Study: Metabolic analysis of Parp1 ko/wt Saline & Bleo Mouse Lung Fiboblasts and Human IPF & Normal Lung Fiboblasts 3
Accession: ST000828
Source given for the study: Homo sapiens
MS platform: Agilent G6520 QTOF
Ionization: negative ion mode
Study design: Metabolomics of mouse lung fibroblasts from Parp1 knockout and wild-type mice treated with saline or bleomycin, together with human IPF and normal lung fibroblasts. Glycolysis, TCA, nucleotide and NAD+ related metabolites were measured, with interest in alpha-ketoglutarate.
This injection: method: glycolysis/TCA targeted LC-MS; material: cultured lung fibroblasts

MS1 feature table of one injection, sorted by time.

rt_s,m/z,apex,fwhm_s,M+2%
1211,464.979,1.1e3,20,-
1211,465.978,7.6e2,18,-
1211,155.945,7.3e2,38,-
1211,503.995,6.5e2,20,-
1212,539.910,7.6e2,14,-
1212,129.091,6.5e2,46,-
1213,116.968,9.1e2,35,-
1216,114.926,7.5e2,101,-
1217,234.921,1.0e3,60,-
1217,241.215,8.8e2,6,-
1217,292.889,7.5e2,22,-
1218,193.053,9.9e2,5,-
1219,152.938,9.1e2,54,-
1221,235.178,8.6e2,21,-
1221,1063.021,7.2e2,146,-
1221,177.037,6.2e2,23,-
1222,270.934,8.2e2,20,-
1223,171.135,6.0e2,18,-
1224,241.217,1.1e3,27,-
1224,108.901,7.3e2,17,-
1225,306.851,6.6e2,16,-
1226,132.937,1.8e3,159,-
1226,1031.014,1.5e3,138,-
1226,209.933,7.8e2,44,-
1226,132.870,7.8e2,7,-
1226,470.254,7.3e2,64,-
1226,193.050,6.1e2,6,-
1227,134.891,1.4e3,18,-
1228,116.968,1.1e3,54,-
1228,755.986,9.0e2,17,-
1229,378.942,7.5e2,7,-
1229,142.018,6.8e2,22,-
1230,176.047,6.5e2,17,-
1231,330.912,9.0e2,43,-
1232,261.057,1.3e3,41,-
1232,274.048,7.1e2,7,-
1233,176.983,1.1e3,29,-
1233,230.916,8.3e2,11,-
1233,150.943,6.3e2,19,-
1234,119.135,1.1e3,45,-
1234,192.899,9.0e2,5,-
1234,755.978,8.4e2,13,-
1234,339.154,6.0e2,16,-
1235,406.953,1.0e3,16,-
1236,340.994,9.3e2,12,-
1236,312.906,6.8e2,30,-
1237,450.876,1.2e3,24,-
1237,434.900,9.3e2,21,-
1237,452.873,8.6e2,15,-
1237,156.944,6.2e2,38,-
1238,259.022,1.1e3,23,-
1239,174.957,1.6e3,9,-
1239,94.980,9.6e2,18,-
1239,96.969,6.9e2,26,-
1239,171.100,6.4e2,53,-
1240,299.004,7.5e2,24,-
1240,194.907,6.8e2,13,-
1240,235.176,6.6e2,6,-
1241,281.248,9.3e2,58,-
1242,229.011,1.2e3,32,-
1242,827.979,9.0e2,10,-
1242,143.106,8.4e2,24,-
1242,581.955,7.8e2,14,-
1242,463.985,7.2e2,4,-
1243,274.052,7.5e2,18,-
1243,193.053,6.6e2,10,-
1243,284.263,6.1e2,10,-
1244,284.267,8.9e2,78,-
1245,134.892,1.1e3,13,-
1245,209.932,7.4e2,15,-
1248,443.018,1.2e3,20,-
1248,241.215,6.3e2,13,-
1248,150.946,6.2e2,19,-
1249,233.924,1.3e3,47,-
1249,984.004,1.1e3,39,-
1250,248.042,9.2e2,90,-
1250,755.983,9.1e2,57,-
1252,156.944,1.0e3,7,-
1252,263.052,5.8e2,6,-
1253,157.121,1.4e3,9,-
1253,270.932,9.0e2,27,-
1253,168.914,8.6e2,11,-
1254,287.911,7.0e2,50,-
1255,233.922,1.1e3,32,-
1256,192.902,1.0e3,44,-
1256,310.898,7.1e2,15,-
1256,463.998,6.5e2,13,-
1257,128.035,1.5e3,140,-
1258,194.901,6.8e2,8,-
1258,513.297,5.9e2,8,-
1259,261.055,1.4e3,6,-
1259,192.956,1.4e3,177,-
1260,235.177,5.9e2,49,-
1261,197.041,8.1e2,30,-
1261,230.917,6.4e2,26,-
1262,115.075,8.6e2,44,-
1262,193.054,8.5e2,47,-
1263,270.934,9.6e2,10,-
1263,152.938,8.0e2,59,-
1264,234.922,1.1e3,33,-
